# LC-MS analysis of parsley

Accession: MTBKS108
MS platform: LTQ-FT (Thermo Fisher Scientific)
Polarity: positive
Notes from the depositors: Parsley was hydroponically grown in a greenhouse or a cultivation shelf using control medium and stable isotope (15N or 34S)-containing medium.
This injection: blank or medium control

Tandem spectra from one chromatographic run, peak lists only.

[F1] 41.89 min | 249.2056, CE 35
#m/z|I
97.092|3.2
100.968|7.9
114.877|27.9
116.933|14.3
172.971|100.0
173.787|2.3
174.929|10.5
191.058|2.2
203.096|5.0
205.013|1.1
208.037|2.3
208.903|1.6
213.074|2.3
221.076|3.6
223.178|1.1
226.033|1.1
231.035|10.6

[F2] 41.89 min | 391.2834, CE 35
#m/z|I
149.034|100.0
149.935|69.6
166.967|34.1
167.993|10.4
233.209|5.4
279.062|21.0
279.862|19.5
311.162|6.6
312.942|7.4
315.959|8.3
332.220|7.1
334.159|9.4
346.038|8.5
349.747|8.2
350.907|6.2
351.967|4.9
357.367|4.6
368.800|5.4
369.857|10.3
373.833|9.1
374.875|18.4
382.693|5.1

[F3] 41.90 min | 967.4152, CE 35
#m/z|I
765.148|66.2
908.389|89.1
921.358|100.0
922.988|33.9
946.676|40.0
949.163|14.8

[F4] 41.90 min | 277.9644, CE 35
#m/z|I
99.050|4.5
105.941|2.6
127.009|5.8
138.981|5.8
147.998|3.7
149.132|4.4
165.140|6.8
173.146|2.0
176.903|5.3
178.132|2.5
201.901|3.0
215.059|4.6
219.176|7.0
230.184|2.2
232.240|10.6
235.244|100.0
237.073|85.4
242.896|4.4
254.887|10.2
255.747|10.9
260.206|31.1
260.997|9.5

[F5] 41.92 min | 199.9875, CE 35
#m/z|I
158.958|100.0
182.014|1.4

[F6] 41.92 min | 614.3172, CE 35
#m/z|I
257.052|21.4
315.897|31.0
347.299|18.7
417.290|9.5
456.832|29.5
468.266|15.6
500.018|7.9
501.283|5.5
527.198|11.1
539.136|39.7
541.749|8.6
563.814|70.2
566.253|14.8
572.655|62.6
576.324|9.5
577.618|76.8
590.898|50.4
592.635|17.9
593.871|30.7
595.861|100.0
597.166|61.2
599.577|6.3

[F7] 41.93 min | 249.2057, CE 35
#m/z|I
97.124|1.7
101.023|8.1
114.924|36.3
116.972|14.1
133.021|3.0
159.012|1.6
160.993|1.3
173.155|100.0
174.818|14.9
176.132|2.0
189.005|1.4
190.952|3.5
193.216|6.6
203.012|6.0
204.060|1.0
206.863|1.1
207.997|4.2
209.069|1.7
221.069|1.4
231.145|14.7

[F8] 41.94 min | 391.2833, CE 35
#m/z|I
149.019|100.0
150.112|47.5
167.103|23.1
167.889|5.7
171.120|10.1
223.145|3.7
260.815|20.8
279.226|29.9
280.020|36.8
303.041|3.7
308.959|6.6
312.318|7.3
317.926|9.0
329.978|5.4
333.090|4.8
349.387|3.8
350.747|20.5
358.135|4.3
364.711|4.1
369.121|13.6
374.116|15.4
375.126|8.2

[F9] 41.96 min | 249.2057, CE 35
#m/z|I
97.113|1.6
100.896|5.6
115.084|22.8
116.960|10.6
121.140|1.6
132.901|2.1
149.089|1.3
173.031|100.0
175.024|13.1
188.956|1.7
191.039|1.4
193.074|4.3
203.100|3.8
204.946|1.6
208.058|2.0
221.098|3.7
225.915|1.8
231.227|8.1
233.016|1.2

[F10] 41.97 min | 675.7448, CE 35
#m/z|I
429.850|29.6
462.918|40.3
512.317|9.2
520.400|22.5
527.026|8.8
546.864|18.7
554.141|8.3
605.096|34.0
613.876|22.2
629.199|35.8
629.901|60.9
632.039|37.5
640.098|38.2
648.418|65.6
656.840|65.8
657.487|54.6
658.976|100.0

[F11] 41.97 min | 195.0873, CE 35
#m/z|I
89.093|5.8
107.095|1.7
110.081|2.3
132.948|5.3
138.000|100.0
139.148|1.3
149.189|1.6
150.970|5.6
152.047|1.4
153.053|1.9
153.883|4.5
177.081|12.5

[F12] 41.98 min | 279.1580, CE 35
#m/z|I
101.063|1.5
118.977|1.9
149.047|42.5
166.986|28.7
201.053|4.0
204.809|100.0
207.060|1.0
223.186|3.3
233.162|4.6
234.991|2.1
237.180|2.9
238.060|14.3
239.113|2.7
243.220|3.7
250.916|2.2
256.061|1.2
259.762|1.3
261.007|14.7
261.875|2.1
263.049|2.2

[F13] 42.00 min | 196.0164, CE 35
#m/z|I
88.976|2.2
89.997|1.1
109.130|1.1
110.057|1.9
122.007|1.1
132.947|2.9
135.148|1.8
137.983|100.0
139.101|13.7
151.898|2.1
153.153|2.0
154.899|61.4
161.129|1.1
163.108|3.6
167.919|1.3
169.877|1.1
177.137|1.7
178.131|4.8
184.007|3.7

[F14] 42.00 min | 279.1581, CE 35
#m/z|I
149.036|41.8
166.950|39.6
183.055|1.2
204.854|100.0
221.115|1.9
223.110|2.1
233.197|3.0
235.072|3.2
236.108|3.1
237.011|5.1
238.016|16.5
243.299|3.5
251.200|4.2
255.718|3.4
261.172|12.0
269.020|1.1
276.776|1.7

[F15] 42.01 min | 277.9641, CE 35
#m/z|I
104.859|4.7
108.981|2.7
161.041|4.3
167.086|4.8
175.089|2.1
179.200|2.8
207.943|2.0
216.212|2.4
219.068|2.9
231.165|3.2
233.203|4.4
233.928|3.5
235.213|92.7
237.077|100.0
242.900|11.3
250.080|8.7
254.752|12.2
256.921|3.3
259.195|14.3
260.036|26.5
262.752|4.3
268.946|12.3

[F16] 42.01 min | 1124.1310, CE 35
#m/z|I
680.288|29.9
778.941|9.5
880.215|71.2
972.423|33.6
990.300|50.1
991.567|100.0
1105.038|11.5
1109.849|22.3
1111.413|20.6

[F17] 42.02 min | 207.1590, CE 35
#m/z|I
89.037|17.1
107.037|2.8
117.119|1.8
119.097|2.3
122.934|1.3
133.045|42.8
137.164|1.7
145.080|28.9
146.906|1.7
151.057|100.0
161.165|4.9
166.076|7.4
178.815|1.9
189.099|8.6

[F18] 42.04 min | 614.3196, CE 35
#m/z|I
237.178|17.9
283.201|49.8
357.203|27.4
455.494|18.1
462.709|46.6
494.856|28.0
520.208|12.3
540.836|33.9
550.229|29.5
567.828|27.9
571.123|16.1
572.877|66.0
576.996|15.1
578.306|100.0
588.410|19.7
589.160|17.4
594.138|51.7
595.788|77.1
596.560|42.6
598.779|15.4
599.934|24.4
604.659|81.0

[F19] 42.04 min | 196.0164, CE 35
#m/z|I
81.088|1.7
89.069|2.4
94.936|2.6
110.053|4.3
124.150|1.4
133.057|3.4
137.986|100.0
139.034|12.9
150.998|4.2
151.931|5.8
154.838|55.0
155.833|1.1
167.045|1.1
172.857|1.5
178.049|4.8
179.178|1.3

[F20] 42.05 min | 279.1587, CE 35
#m/z|I
80.896|3.0
142.955|2.1
148.944|51.9
153.098|1.9
167.027|57.7
183.048|2.0
187.079|2.8
193.039|1.9
201.196|6.6
204.855|100.0
209.046|2.6
215.005|1.9
221.200|4.6
233.006|3.9
235.209|2.7
237.078|5.3
238.047|14.4
252.015|2.2
255.239|2.4
256.141|2.3
261.214|19.7
263.018|6.0

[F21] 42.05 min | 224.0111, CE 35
#m/z|I
136.997|1.1
138.910|1.0
152.064|6.5
153.122|9.6
153.955|3.6
180.111|3.7
182.965|100.0
192.128|1.7
193.218|1.2
195.052|3.9
196.199|1.1
200.868|5.9
205.079|3.6
205.990|5.3
207.035|21.4
208.120|8.8

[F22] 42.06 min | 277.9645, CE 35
#m/z|I
133.915|3.9
164.916|3.5
165.875|3.8
182.933|3.5
195.066|3.5
200.951|6.7
203.074|3.4
215.221|6.6
219.216|4.5
221.204|4.9
222.067|6.9
231.176|5.3
234.101|3.4
235.166|100.0
236.123|38.4
237.000|97.7
241.132|11.0
250.149|3.5
254.146|7.7
254.808|11.9
259.267|20.1
260.176|17.6

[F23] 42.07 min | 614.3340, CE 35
#m/z|I
362.872|26.3
394.099|25.0
410.132|7.5
507.760|6.6
516.972|12.9
521.913|19.8
527.769|4.1
532.059|25.1
547.071|16.0
567.745|13.8
568.357|38.2
574.280|76.8
578.601|13.2
590.972|12.4
593.868|100.0
595.843|67.5
597.117|5.3
599.953|14.4

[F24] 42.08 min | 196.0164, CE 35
#m/z|I
88.990|3.4
93.049|2.3
94.863|1.5
110.139|2.1
110.973|1.3
121.138|1.1
133.062|4.5
137.998|100.0
139.100|15.7
151.018|6.5
151.921|6.4
154.940|75.8
161.121|2.0
162.970|1.9
167.117|1.3
167.888|1.9
172.972|4.8
177.086|3.7
178.038|5.0

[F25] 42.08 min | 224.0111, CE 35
#m/z|I
151.901|2.6
153.071|8.0
154.148|1.2
180.043|1.2
182.966|100.0
188.208|1.6
193.960|1.4
195.152|1.0
200.919|6.7
205.160|5.7
206.181|6.2
207.036|16.1
208.090|9.6
212.905|1.8

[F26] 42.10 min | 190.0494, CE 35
#m/z|I
144.082|4.8
144.860|6.5
146.996|2.5
147.880|7.6
148.956|100.0
154.983|1.7
158.205|1.4
166.981|5.7
169.152|1.2
171.809|25.7
177.865|1.7

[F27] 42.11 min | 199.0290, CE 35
#m/z|I
67.046|4.0
69.020|9.1
71.029|3.7
72.028|4.5
79.030|5.3
80.935|8.3
83.080|20.3
86.057|4.2
92.961|9.0
95.020|10.7
96.947|21.2
100.059|6.4
107.060|12.0
111.012|8.9
114.060|9.2
121.056|11.9
125.062|4.5
128.109|7.0
156.114|3.9
157.958|100.0
180.183|4.0
181.211|5.3

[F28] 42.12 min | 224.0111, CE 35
#m/z|I
152.016|6.2
153.075|6.6
165.143|2.1
178.098|2.4
181.026|1.9
182.878|100.0
187.190|1.3
194.925|1.4
196.098|6.2
200.995|10.8
204.970|2.1
207.139|15.5
208.114|7.0
210.011|1.5

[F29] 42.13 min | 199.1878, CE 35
#m/z|I
68.880|1.1
83.071|1.2
84.003|1.7
97.013|1.3
97.997|1.2
111.083|5.2
157.888|100.0
181.175|3.0

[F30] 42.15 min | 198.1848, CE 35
#m/z|I
67.012|11.3
68.983|45.0
72.085|24.1
78.967|27.1
81.062|51.6
82.954|86.3
85.023|11.4
86.039|18.8
93.004|42.1
94.971|46.2
97.096|100.0
100.103|28.1
106.975|69.0
111.062|42.2
114.085|34.0
121.032|55.5
125.152|24.7
128.146|23.1
135.110|12.6
163.183|15.6
180.119|27.4
181.191|11.4

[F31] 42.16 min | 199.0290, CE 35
#m/z|I
68.984|8.4
79.019|3.7
80.968|9.2
82.935|17.1
86.061|3.4
92.908|7.8
95.068|8.3
96.127|3.3
97.005|16.1
100.004|7.0
107.082|9.3
109.054|3.3
111.053|7.8
114.044|6.7
121.095|10.1
125.106|4.9
128.169|5.9
156.200|3.2
157.914|100.0
163.099|3.2
180.190|4.9
181.126|3.2

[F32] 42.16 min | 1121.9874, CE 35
#m/z|I
340.798|1.5
646.090|2.6
666.068|5.3
667.217|2.1
679.003|4.9
758.373|2.4
777.903|9.1
778.995|5.1
790.173|6.8
858.042|4.1
859.296|2.2
870.137|2.3
876.231|3.1
878.142|19.7
879.074|7.5
890.087|27.9
990.213|100.0
991.191|11.3
1024.406|1.7
1057.304|1.6
1079.216|3.0
1104.766|3.5

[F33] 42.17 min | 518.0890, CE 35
#m/z|I
235.239|11.4
236.261|35.8
303.133|5.2
401.696|20.7
429.169|5.4
433.826|11.5
454.814|11.4
461.425|22.8
471.789|44.7
476.809|100.0
487.711|10.1
499.566|38.8
500.452|69.8
501.291|27.7
503.151|10.6
503.791|12.1

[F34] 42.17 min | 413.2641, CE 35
#m/z|I
171.015|6.1
188.960|6.7
230.948|6.9
251.236|9.5
285.228|11.6
301.288|100.0
315.093|21.0
333.333|6.3
334.266|7.6
339.760|15.1
350.931|11.4
353.054|6.5
355.303|17.1
356.905|5.8
359.403|7.2
369.748|18.8
371.882|63.7
372.917|6.3
384.791|21.7
394.845|61.7
396.698|6.9
407.202|19.1

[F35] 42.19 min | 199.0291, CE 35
#m/z|I
67.048|3.3
68.984|9.3
70.919|5.3
72.043|4.1
79.035|5.1
81.055|10.8
83.059|23.2
86.037|3.8
93.033|9.9
95.073|10.1
97.003|18.5
100.035|7.1
106.980|13.0
110.997|11.0
113.999|8.1
120.994|11.5
125.153|4.5
128.112|6.4
135.063|4.2
157.943|100.0
163.126|3.9
181.204|4.6

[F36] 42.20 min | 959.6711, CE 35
#m/z|I
849.931|57.1
887.696|27.4
905.361|19.5
908.909|31.5
918.165|37.4
923.245|59.9
928.378|76.5
941.676|100.0
943.552|33.6

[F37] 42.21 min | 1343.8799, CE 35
#m/z|I
1299.565|100.0

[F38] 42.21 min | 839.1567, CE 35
#m/z|I
505.520|10.5
690.066|13.8
725.652|8.9
767.967|10.4
811.786|7.0
820.809|100.0

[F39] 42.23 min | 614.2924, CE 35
#m/z|I
189.185|19.9
242.874|52.1
286.841|83.7
353.117|14.2
367.349|25.7
371.787|10.5
403.433|10.2
405.100|11.7
430.860|39.8
453.023|39.7
479.813|9.3
502.607|58.7
506.249|82.8
552.355|33.0
555.037|100.0
556.428|15.0
567.832|84.2
578.143|17.6
585.716|21.3
586.403|15.7
597.514|80.0

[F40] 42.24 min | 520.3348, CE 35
#m/z|I
282.266|8.0
377.172|5.2
394.171|9.1
410.195|12.7
415.100|4.5
419.034|5.9
458.656|7.7
467.182|17.1
473.941|15.2
476.823|14.8
478.422|9.7
480.075|15.5
482.251|5.2
485.276|6.5
493.137|16.3
495.047|5.9
497.532|3.7
500.008|13.2
502.314|100.0
503.254|60.2
506.250|10.3
508.797|15.6

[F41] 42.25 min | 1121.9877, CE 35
#m/z|I
443.406|2.2
646.005|5.1
654.136|5.9
666.174|7.0
678.280|4.9
766.038|2.5
777.975|9.8
778.760|3.1
789.766|10.3
858.229|4.7
878.069|26.2
879.364|7.3
890.077|38.9
891.198|9.0
990.220|100.0
991.232|8.6
1008.473|5.4
1067.947|3.2
1086.789|2.4
1094.476|3.9
1102.355|4.8
1103.621|2.6

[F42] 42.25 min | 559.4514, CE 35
#m/z|I
277.109|35.1
348.224|31.0
408.977|64.1
445.491|35.3
478.320|64.8
489.750|38.4
498.508|43.7
499.993|65.0
500.953|49.2
501.685|43.3
512.849|28.2
514.896|35.9
516.725|43.9
521.044|73.3
522.210|24.5
523.427|39.8
537.578|65.4
539.970|26.2
540.922|43.6
541.570|100.0
542.323|90.3
543.949|23.2

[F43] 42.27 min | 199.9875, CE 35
#m/z|I
158.866|100.0

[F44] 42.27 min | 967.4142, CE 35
#m/z|I
576.273|20.6
837.745|100.0
852.982|74.0
869.214|38.7
892.726|14.7
893.337|12.3
920.468|20.5
925.748|39.2
948.458|21.9

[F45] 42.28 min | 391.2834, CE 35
#m/z|I
133.125|3.4
149.037|100.0
150.001|30.3
166.925|9.2
167.822|7.0
260.912|11.2
261.775|8.9
279.096|4.2
279.900|15.5
302.889|3.8
318.750|5.2
332.366|7.1
338.831|5.4
346.228|7.3
347.334|4.1
350.852|8.8
356.156|3.2
369.706|4.3
374.080|43.2
375.024|7.5
375.697|12.2
383.090|5.2

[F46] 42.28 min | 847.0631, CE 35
#m/z|I
507.369|40.9
599.004|9.1
768.499|100.0
775.799|13.1
800.964|35.0
802.793|7.3
828.027|41.0
829.005|78.0
829.851|91.4
832.630|9.1
847.061|27.2

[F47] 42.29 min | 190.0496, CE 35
#m/z|I
118.961|2.0
120.154|1.2
138.138|1.7
145.006|5.0
146.176|2.2
148.005|5.7
148.937|100.0
157.984|1.3
161.188|1.4
162.184|4.7
167.015|4.4
171.994|18.3
173.044|1.1

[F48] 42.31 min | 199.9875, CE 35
#m/z|I
97.088|1.1
158.898|100.0
182.074|1.0

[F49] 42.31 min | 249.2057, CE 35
#m/z|I
97.063|1.7
100.917|7.0
114.955|45.8
116.950|20.3
132.843|2.8
134.987|1.7
160.999|2.5
173.171|100.0
175.116|7.7
192.954|3.6
203.080|1.9
204.919|1.0
208.149|1.9
209.056|1.1
219.015|1.2
221.173|5.9
230.881|14.0

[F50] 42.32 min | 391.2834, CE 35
#m/z|I
149.036|100.0
150.073|47.3
167.037|19.1
167.996|10.0
214.879|5.4
259.836|4.6
260.771|7.9
278.879|21.5
280.069|21.2
293.291|7.9
309.056|5.3
329.077|5.6
339.186|7.3
347.168|13.7
351.064|9.9
351.943|5.0
357.395|5.0
364.098|12.0
374.205|30.0
375.146|9.2
378.205|6.0
389.696|6.5

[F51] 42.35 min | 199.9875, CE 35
#m/z|I
158.872|100.0

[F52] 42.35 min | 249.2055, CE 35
#m/z|I
96.866|1.1
101.059|6.5
115.087|31.4
116.961|21.4
133.030|2.1
136.983|1.7
173.033|100.0
175.032|10.4
188.823|1.9
191.137|1.5
193.098|5.7
203.141|3.3
205.022|2.8
207.149|1.9
207.965|5.8
221.064|2.0
231.109|11.4
232.124|2.7
232.979|1.3
240.272|1.2

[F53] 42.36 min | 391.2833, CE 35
#m/z|I
120.880|5.4
149.080|100.0
150.071|73.5
164.037|2.1
167.068|8.5
168.119|12.5
279.052|38.7
280.064|13.5
301.842|3.6
337.985|4.8
345.785|7.9
347.367|12.5
348.099|20.1
350.917|16.9
355.170|4.2
356.010|3.8
364.909|5.8
374.087|72.2
375.264|9.3
378.874|8.6
383.862|3.1
386.081|2.3

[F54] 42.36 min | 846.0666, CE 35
#m/z|I
491.182|10.2
750.397|11.1
799.811|36.9
809.921|100.0
822.092|15.4
824.179|95.1
829.086|49.9
830.825|9.3

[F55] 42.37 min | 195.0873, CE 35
#m/z|I
88.962|7.0
110.034|1.3
133.101|7.2
135.007|1.7
137.990|100.0
139.148|2.8
151.095|9.7
151.983|1.6
153.022|4.7
153.973|8.4
167.021|1.1
173.867|1.4
177.135|9.1

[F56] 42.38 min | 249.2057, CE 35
#m/z|I
92.011|1.2
97.031|1.7
100.982|8.0
114.926|37.6
116.991|13.1
133.044|3.3
158.898|1.9
161.184|1.3
173.080|100.0
175.084|9.8
189.206|1.7
191.020|1.8
193.021|2.1
202.972|4.5
205.089|1.8
207.067|2.1
208.016|4.4
208.802|2.0
221.103|2.0
231.095|17.8

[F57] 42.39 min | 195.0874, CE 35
#m/z|I
89.059|9.9
106.962|1.3
110.003|4.7
133.045|6.6
135.063|1.6
137.977|100.0
139.109|1.6
151.104|7.4
152.022|1.5
153.003|2.1
153.898|6.2
158.972|1.2
163.159|2.2
167.066|3.8
177.059|10.8
182.934|1.2

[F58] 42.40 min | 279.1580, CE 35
#m/z|I
87.078|1.3
99.116|1.4
111.128|2.4
113.052|3.5
139.953|2.4
149.048|33.1
154.906|2.7
165.951|1.2
166.940|28.8
171.081|2.1
174.783|1.6
200.973|4.0
204.881|100.0
232.850|1.8
234.227|2.2
235.129|3.8
235.971|1.8
236.842|3.2
237.875|15.7
243.266|1.6
261.004|7.0
263.135|1.2

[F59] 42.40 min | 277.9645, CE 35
#m/z|I
135.094|2.5
175.123|2.9
177.176|7.9
189.095|1.6
196.231|3.4
200.856|2.6
219.099|2.9
219.909|2.5
220.945|2.1
222.023|1.7
230.015|2.0
231.175|2.1
232.243|5.2
235.154|88.1
236.836|100.0
243.142|3.1
248.743|3.6
251.720|1.7
254.940|4.8
259.183|19.5
260.108|21.5
260.879|1.9

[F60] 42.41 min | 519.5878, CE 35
#m/z|I
199.083|95.6
281.145|12.4
303.136|23.2
349.217|47.1
360.038|26.8
392.028|8.7
403.884|12.3
426.826|47.9
455.173|42.8
475.123|61.2
477.096|11.5
478.170|28.2
483.920|19.8
489.860|31.4
490.983|11.4
491.972|22.3
499.189|24.0
502.367|100.0
507.847|35.1

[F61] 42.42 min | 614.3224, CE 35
#m/z|I
355.934|30.0
416.016|11.9
470.183|100.0
509.037|48.0
540.187|45.1
555.958|19.1
565.440|43.1
569.033|9.9
572.767|53.0
573.971|31.6
576.079|29.5
578.123|31.3
586.001|19.5
590.338|34.8
590.944|30.7
595.981|96.7
596.832|69.7
598.213|46.0
606.845|39.7

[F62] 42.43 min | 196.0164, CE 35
#m/z|I
80.992|1.5
89.021|3.3
110.024|3.8
133.071|1.5
134.086|1.1
135.049|2.4
136.000|1.9
137.989|100.0
139.007|12.8
152.016|5.4
153.000|1.6
155.012|57.4
161.088|2.9
168.116|1.6
177.082|1.6
178.158|7.8
184.214|7.2

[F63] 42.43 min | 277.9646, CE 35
#m/z|I
115.921|1.8
130.954|2.5
149.111|2.3
159.021|5.4
163.155|3.5
174.825|2.9
188.932|4.3
196.193|5.1
201.210|3.3
205.184|2.9
214.884|5.5
221.039|6.6
231.162|3.3
232.906|6.1
233.878|1.7
235.132|87.9
236.753|100.0
243.130|1.9
248.832|2.0
250.063|5.0
257.928|2.0
259.117|10.4
